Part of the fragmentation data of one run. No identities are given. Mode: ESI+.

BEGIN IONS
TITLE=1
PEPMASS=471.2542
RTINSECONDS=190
309.211 4
317.114 2
323.226 5
327.221 33
341.236 53
345.231 11
355.261 1
359.246 20
364.251 2
369.241 1
369.290 58
383.253 9
383.290 2
401.269 5
405.229 2
405.255 2
405.292 1
405.332 4
426.306 1
443.264 39
443.341 4
471.256 100
END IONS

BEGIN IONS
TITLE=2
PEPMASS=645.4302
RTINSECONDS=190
301.141 10
384.195 3
471.264 4
602.357 100
621.306 2
638.299 2
638.430 15
END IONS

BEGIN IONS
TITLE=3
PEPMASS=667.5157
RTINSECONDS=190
301.141 7
309.211 3
323.226 2
327.222 12
341.237 8
345.230 5
359.249 2
367.285 1
383.248 4
471.258 2
602.357 41
607.498 9
638.427 7
645.379 1
645.471 3
667.519 100
END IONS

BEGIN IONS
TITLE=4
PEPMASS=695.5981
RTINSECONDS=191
327.223 16
341.235 12
345.232 7
351.309 57
359.248 3
383.246 3
580.543 5
602.357 22
607.500 8
638.426 4
667.518 100
695.601 23
END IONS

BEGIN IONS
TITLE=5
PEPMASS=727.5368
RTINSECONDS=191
327.221 4
341.233 2
383.252 5
443.270 11
607.498 4
667.519 53
719.563 100
727.544 6
END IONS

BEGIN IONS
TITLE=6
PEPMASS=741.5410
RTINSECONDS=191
327.221 15
341.239 6
345.234 6
359.247 2
383.251 8
443.269 19
607.498 6
667.521 100
668.502 2
719.562 75
727.541 9
741.543 96
END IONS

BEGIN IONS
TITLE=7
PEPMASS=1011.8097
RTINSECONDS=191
327.220 2
383.250 2
443.270 2
635.494 2
653.503 2
667.519 80
719.562 13
727.541 11
741.543 36
1011.811 100
END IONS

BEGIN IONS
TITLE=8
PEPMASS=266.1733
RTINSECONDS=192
57.037 11
57.043 3
59.055 14
97.064 4
115.076 18
122.031 12
123.076 10
123.088 7
131.072 6
141.138 7
150.033 2
231.119 9
249.161 15
266.177 100
END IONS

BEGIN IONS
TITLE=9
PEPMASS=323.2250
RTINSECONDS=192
56.967 4
224.182 2
249.180 3
266.173 23
285.181 3
285.271 2
302.144 100
302.191 3
302.261 2
302.308 23
323.224 30
END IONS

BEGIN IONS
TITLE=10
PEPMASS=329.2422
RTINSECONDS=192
253.253 2
266.170 4
271.268 3
302.147 11
302.305 4
323.224 4
327.078 10
327.162 4
327.209 2
327.289 100
329.241 87
END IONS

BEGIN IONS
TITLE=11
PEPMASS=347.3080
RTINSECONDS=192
266.169 3
302.148 5
312.289 2
323.222 5
327.083 4
327.182 3
327.290 53
329.190 4
329.240 100
329.289 5
341.236 29
END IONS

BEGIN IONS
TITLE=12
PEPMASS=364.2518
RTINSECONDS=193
57.073 3
71.088 2
151.096 4
253.251 5
254.251 4
255.258 8
266.177 3
271.260 4
302.147 8
310.227 3
323.225 17
327.012 3
327.073 3
327.191 3
327.288 75
329.152 4
329.189 10
329.242 100
329.295 50
341.234 84
346.304 4
347.152 5
347.176 4
347.259 3
347.303 40
359.245 34
END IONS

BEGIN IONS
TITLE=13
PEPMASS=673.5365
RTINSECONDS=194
329.241 38
367.280 7
389.262 2
545.380 9
618.328 100
673.531 24
END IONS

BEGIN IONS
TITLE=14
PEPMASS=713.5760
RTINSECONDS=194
329.242 84
367.278 16
368.282 5
369.287 3
389.265 4
545.383 9
613.497 3
618.326 100
631.508 3
673.527 42
END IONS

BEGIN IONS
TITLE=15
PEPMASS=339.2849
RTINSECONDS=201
59.063 7
151.028 2
256.264 7
274.975 2
281.166 2
292.989 6
298.152 2
298.311 100
339.287 42
END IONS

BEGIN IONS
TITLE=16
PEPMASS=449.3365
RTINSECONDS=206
59.063 100
301.143 4
391.287 5
413.267 71
425.325 89
449.335 43
END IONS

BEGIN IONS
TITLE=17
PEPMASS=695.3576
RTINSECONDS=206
59.063 6
301.143 27
413.266 100
425.323 24
449.339 14
478.388 21
580.508 2
580.545 6
691.415 13
END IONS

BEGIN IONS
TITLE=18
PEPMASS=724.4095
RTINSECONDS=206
88.113 7
301.143 25
413.264 100
425.326 18
449.336 11
449.363 3
478.387 21
580.545 16
691.429 15
691.480 4
695.368 49
695.461 4
695.521 2
END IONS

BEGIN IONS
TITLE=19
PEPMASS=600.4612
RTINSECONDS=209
149.025 5
175.134 5
177.092 7
203.125 5
239.151 6
327.185 12
391.285 9
395.114 5
407.332 7
415.252 7
419.365 6
424.260 8
424.281 5
424.359 14
425.326 13
436.347 31
436.406 6
453.209 6
453.309 14
453.344 14
453.369 19
470.156 5
470.258 15
470.330 58
470.384 8
470.408 7
583.396 9
600.459 100
END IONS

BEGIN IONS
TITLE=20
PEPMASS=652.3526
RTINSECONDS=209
88.115 7
177.092 10
227.197 4
239.147 3
307.214 3
309.282 2
327.181 10
341.248 5
371.239 3
391.286 4
415.258 10
419.390 4
425.325 8
435.329 3
435.391 5
436.272 3
436.338 14
453.226 3
453.315 9
453.358 22
470.266 3
470.335 24
470.369 5
600.273 6
600.324 4
600.375 6
600.457 100
652.356 46
END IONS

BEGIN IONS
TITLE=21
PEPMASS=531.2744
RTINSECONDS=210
119.086 89
133.065 27
135.079 3
235.149 3
243.099 4
263.129 5
307.121 5
341.306 6
359.322 2
376.326 4
397.204 10
411.172 3
411.190 2
429.240 67
429.319 10
429.371 4
531.274 100
END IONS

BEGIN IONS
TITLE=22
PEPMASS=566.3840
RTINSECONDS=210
119.086 15
133.065 9
235.147 3
243.102 3
263.129 3
307.114 6
311.297 3
341.302 4
397.203 10
411.191 3
429.241 32
429.317 3
429.372 3
531.273 100
531.432 6
549.355 12
END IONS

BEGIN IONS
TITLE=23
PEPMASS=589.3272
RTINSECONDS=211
59.063 36
235.147 1
243.102 1
263.129 3
307.119 2
311.293 1
341.299 1
397.206 4
411.180 2
415.292 2
429.241 14
429.314 3
429.376 1
531.274 48
531.342 2
531.402 2
531.443 3
549.323 1
549.358 11
566.235 2
566.258 2
566.336 2
566.375 4
566.401 4
566.437 3
566.492 3
566.540 1
589.328 100
END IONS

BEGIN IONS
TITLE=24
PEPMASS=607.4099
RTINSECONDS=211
429.239 9
531.273 25
549.350 6
549.380 2
566.369 3
566.397 4
566.459 4
589.326 100
589.463 3
607.405 13
END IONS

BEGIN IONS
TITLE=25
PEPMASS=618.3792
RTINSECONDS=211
88.113 9
301.141 4
397.203 3
429.231 5
429.252 3
441.318 3
531.275 33
531.449 3
549.359 11
566.381 7
589.325 100
589.426 3
589.470 4
607.292 3
607.316 3
607.345 6
607.375 5
607.414 22
607.443 10
607.472 3
618.377 31
END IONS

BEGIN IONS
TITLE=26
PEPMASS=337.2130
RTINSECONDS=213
59.063 100
149.024 16
205.087 6
313.146 9
313.329 2
337.212 11
END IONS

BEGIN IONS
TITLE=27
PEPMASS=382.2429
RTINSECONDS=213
59.051 10
87.046 6
101.064 6
102.126 5
115.075 6
149.025 12
173.116 9
175.134 7
203.128 6
205.089 8
231.160 12
254.146 5
279.088 6
279.102 6
313.145 25
313.262 10
337.112 9
337.137 14
337.178 5
337.216 100
337.267 8
337.298 10
337.345 9
347.240 9
355.250 7
365.216 17
365.253 4
382.238 26
END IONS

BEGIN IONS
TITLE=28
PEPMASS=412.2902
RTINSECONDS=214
59.058 12
87.046 2
117.091 3
175.133 5
203.130 5
231.160 5
233.176 2
261.173 3
279.093 4
289.201 2
309.238 2
313.151 3
313.265 2
337.155 3
337.215 25
337.303 4
347.248 4
364.361 2
365.208 3
367.269 4
377.342 6
382.240 17
382.300 100
382.353 2
395.260 26
395.352 7
395.378 2
412.291 32
END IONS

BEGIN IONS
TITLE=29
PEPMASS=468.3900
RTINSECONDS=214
133.087 15
175.129 7
177.115 9
203.132 9
231.158 7
233.170 7
283.177 33
337.216 14
364.320 7
365.202 5
365.255 4
367.267 10
377.337 17
382.249 19
382.300 100
395.264 51
395.346 15
395.370 7
412.254 5
412.289 81
412.377 13
415.359 7
433.317 7
433.402 9
451.278 4
451.363 18
451.423 6
468.384 96
END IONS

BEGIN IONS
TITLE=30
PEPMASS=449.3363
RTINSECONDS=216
59.063 100
301.142 3
391.284 4
413.267 78
423.343 47
449.336 60
END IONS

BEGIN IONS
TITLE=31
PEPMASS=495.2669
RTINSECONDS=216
301.139 3
391.285 4
413.267 70
423.346 29
449.336 100
495.260 2
END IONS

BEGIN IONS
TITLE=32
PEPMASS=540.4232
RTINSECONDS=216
119.086 4
133.065 8
149.098 4
165.092 15
189.091 3
191.107 31
207.101 3
209.116 5
211.095 7
235.095 10
253.107 30
271.118 24
301.143 3
389.264 8
389.289 3
391.294 3
413.265 100
423.342 37
449.278 3
449.337 99
495.254 13
495.307 5
495.354 8
495.413 4
495.496 3
522.424 5
523.399 57
540.426 65
END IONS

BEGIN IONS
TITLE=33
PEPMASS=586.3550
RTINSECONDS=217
119.086 18
165.090 16
189.092 5
191.106 37
207.101 7
209.116 7
211.096 10
235.096 14
253.110 23
271.118 51
301.140 4
371.267 5
389.261 10
389.288 6
413.266 82
423.343 23
439.350 5
449.338 75
495.205 5
495.277 6
495.337 4
495.425 8
523.402 79
540.319 6
540.356 5
540.430 100
569.328 24
569.387 13
END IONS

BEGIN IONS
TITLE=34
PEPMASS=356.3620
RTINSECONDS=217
59.063 100
102.125 3
127.084 3
133.072 3
135.121 3
152.062 11
153.073 10
153.124 3
168.053 4
169.068 3
174.989 7
226.140 6
233.049 3
249.182 5
250.998 4
278.941 3
303.292 3
309.282 3
310.231 12
310.312 4
320.295 32
327.079 29
327.181 6
327.258 6
327.285 18
327.336 3
339.331 13
356.359 19
END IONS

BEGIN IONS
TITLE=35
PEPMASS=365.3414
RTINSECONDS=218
59.064 16
109.103 32
123.119 8
149.021 7
161.095 17
174.994 13
175.128 9
233.037 13
249.187 13
251.001 9
310.236 8
310.243 8
310.305 12
320.296 100
321.330 9
327.005 10
327.082 78
327.165 10
327.257 13
327.280 15
339.286 10
339.334 43
347.327 15
356.129 10
356.207 11
356.262 9
356.294 8
356.361 49
END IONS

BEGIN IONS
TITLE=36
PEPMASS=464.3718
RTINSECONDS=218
74.099 15
181.024 7
301.142 26
320.300 4
327.076 2
365.135 4
365.260 2
365.328 22
383.213 3
383.252 2
383.331 100
447.286 38
464.371 9
END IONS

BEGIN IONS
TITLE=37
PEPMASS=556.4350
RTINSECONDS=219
133.087 6
165.093 4
177.092 4
177.111 3
181.026 10
225.109 3
251.090 7
269.098 4
301.143 25
327.081 4
341.230 3
365.327 19
371.227 10
382.305 5
383.214 4
383.240 3
383.333 100
429.364 4
447.288 93
464.261 2
464.318 26
464.370 24
464.432 3
477.397 2
521.370 3
521.384 3
539.400 6
556.433 48
END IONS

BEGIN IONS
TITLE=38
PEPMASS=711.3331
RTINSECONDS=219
59.064 9
329.099 2
541.159 12
597.221 33
653.284 100
670.312 16
711.336 57
END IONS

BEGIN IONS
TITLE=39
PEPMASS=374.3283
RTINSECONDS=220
135.116 6
148.078 3
149.128 4
213.183 7
246.240 3
256.267 17
267.266 5
286.898 5
301.140 4
310.297 3
312.188 4
312.207 7
312.326 100
313.193 5
341.286 3
341.303 14
342.103 3
343.285 14
349.182 5
349.269 29
349.320 3
357.252 6
357.298 20
359.198 22
359.216 20
359.304 15
359.328 11
359.374 42
END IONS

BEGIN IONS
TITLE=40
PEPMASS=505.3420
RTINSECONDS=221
59.062 9
249.253 3
267.266 6
285.274 3
312.324 7
341.303 41
343.282 6
349.271 4
357.305 3
359.203 3
359.317 23
359.369 3
376.333 5
380.094 3
381.179 3
381.220 2
381.295 100
505.346 7
END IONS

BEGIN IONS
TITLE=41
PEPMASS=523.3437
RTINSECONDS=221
59.062 2
132.138 3
191.114 2
267.270 6
312.324 6
312.338 2
341.303 37
343.283 2
349.270 6
359.203 5
359.315 22
359.379 4
374.273 3
376.321 2
376.337 7
381.224 8
381.295 100
403.264 5
505.345 12
505.376 4
505.420 5
END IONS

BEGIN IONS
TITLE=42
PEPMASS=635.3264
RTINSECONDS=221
163.111 5
219.173 7
223.052 2
267.264 3
271.212 2
279.113 3
285.274 2
312.329 3
341.305 19
343.284 2
349.280 4
359.303 3
359.323 8
361.096 4
381.299 46
381.338 3
463.290 3
467.134 5
470.344 2
505.333 10
505.391 2
523.199 12
523.313 3
523.346 6
523.369 3
523.444 4
579.263 16
635.327 100
END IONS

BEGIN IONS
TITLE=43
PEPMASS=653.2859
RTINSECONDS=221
163.112 2
219.174 4
341.307 4
359.317 3
361.094 3
381.301 8
467.136 7
505.340 2
523.202 17
541.156 4
579.261 22
580.265 3
597.214 8
635.320 100
636.327 16
653.277 42
END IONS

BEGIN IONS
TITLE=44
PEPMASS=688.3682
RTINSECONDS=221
149.021 3
219.174 4
280.164 3
329.095 4
341.307 4
359.309 3
381.296 9
392.293 3
393.290 4
409.060 3
467.135 5
485.083 2
505.327 5
523.204 14
541.159 11
579.246 9
579.273 15
580.264 10
597.222 26
635.318 100
635.437 3
636.331 32
652.353 10
652.395 2
652.470 3
653.278 74
653.352 7
653.450 5
END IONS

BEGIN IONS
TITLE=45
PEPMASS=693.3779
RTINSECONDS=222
59.063 7
301.140 41
302.142 2
391.283 2
392.280 3
393.291 2
413.264 100
414.272 5
415.266 4
523.199 4
579.258 7
597.217 8
635.321 27
636.324 11
652.360 5
653.286 25
653.421 3
688.506 2
691.237 4
691.262 3
691.345 2
691.413 28
693.372 57
END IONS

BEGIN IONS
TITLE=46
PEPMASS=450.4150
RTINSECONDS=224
59.063 100
60.066 12
60.083 6
89.061 3
133.085 4
145.102 2
147.117 2
149.025 3
151.097 12
161.130 2
163.075 12
171.117 2
173.134 3
269.222 2
293.227 2
301.142 4
311.235 2
341.092 4
343.152 4
343.266 6
347.317 42
360.205 2
360.290 43
360.368 3
391.285 2
433.391 13
450.412 15
END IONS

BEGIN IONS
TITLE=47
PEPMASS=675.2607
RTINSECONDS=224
285.165 3
347.316 12
353.188 8
360.292 6
433.383 5
450.346 33
450.419 3
539.236 3
595.286 5
595.310 3
651.359 100
668.387 20
668.488 8
675.260 33
END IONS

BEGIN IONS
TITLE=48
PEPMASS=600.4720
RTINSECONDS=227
119.086 8
133.086 6
135.080 3
175.133 4
233.176 3
310.309 8
327.175 7
343.259 4
359.369 4
366.261 18
377.333 4
383.344 6
395.263 30
395.345 5
395.391 100
401.207 8
401.275 6
401.352 12
412.291 38
412.352 5
412.396 25
413.268 4
415.254 11
425.320 5
425.337 3
453.357 14
583.397 27
583.447 4
END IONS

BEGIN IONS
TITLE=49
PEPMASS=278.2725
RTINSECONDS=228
55.056 4
97.071 7
98.977 9
107.072 4
115.077 4
123.081 7
131.084 5
137.102 21
143.070 5
149.025 100
149.047 14
155.069 8
158.013 45
160.116 7
176.024 75
177.105 5
194.035 51
195.126 6
209.123 8
218.061 9
218.073 5
236.181 6
243.153 6
260.163 11
260.222 7
261.128 11
261.162 9
261.245 42
END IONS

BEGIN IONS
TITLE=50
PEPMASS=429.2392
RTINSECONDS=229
59.063 5
151.031 1
165.090 2
196.127 1
253.157 1
261.137 1
319.297 5
335.319 1
336.128 3
336.149 1
336.203 1
336.259 1
336.328 10
363.329 4
377.336 1
378.323 1
395.193 1
395.220 1
395.240 4
395.304 12
395.350 6
395.384 8
398.336 2
411.336 2
412.335 1
412.364 1
412.392 1
429.241 100
END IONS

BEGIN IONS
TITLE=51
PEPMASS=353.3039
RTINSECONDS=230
74.098 12
75.105 5
83.090 3
119.097 4
121.106 4
127.085 6
135.116 4
137.134 4
151.147 4
152.109 4
155.123 4
169.098 2
252.137 3
312.335 4
333.333 3
335.309 9
336.213 3
336.279 4
336.323 14
351.004 5
351.099 5
351.181 4
351.218 18
351.244 7
351.287 100
351.340 25
351.370 4
353.300 75
END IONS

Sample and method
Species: Mus musculus
Material: retinal tissue
Time: 1 year old
Method: QTOF positive mode
Sex: male
Genotype: ABCA1/ABCG1 double knockout, RPE specific (Tyrosinase Cre)
Study: Metabolomics Workbench ST000681 - GNPS - Retinal tissue knockout to study efflux of cholesterol (AGCA1/G1 double KO - TY and LysM cre)
Accession: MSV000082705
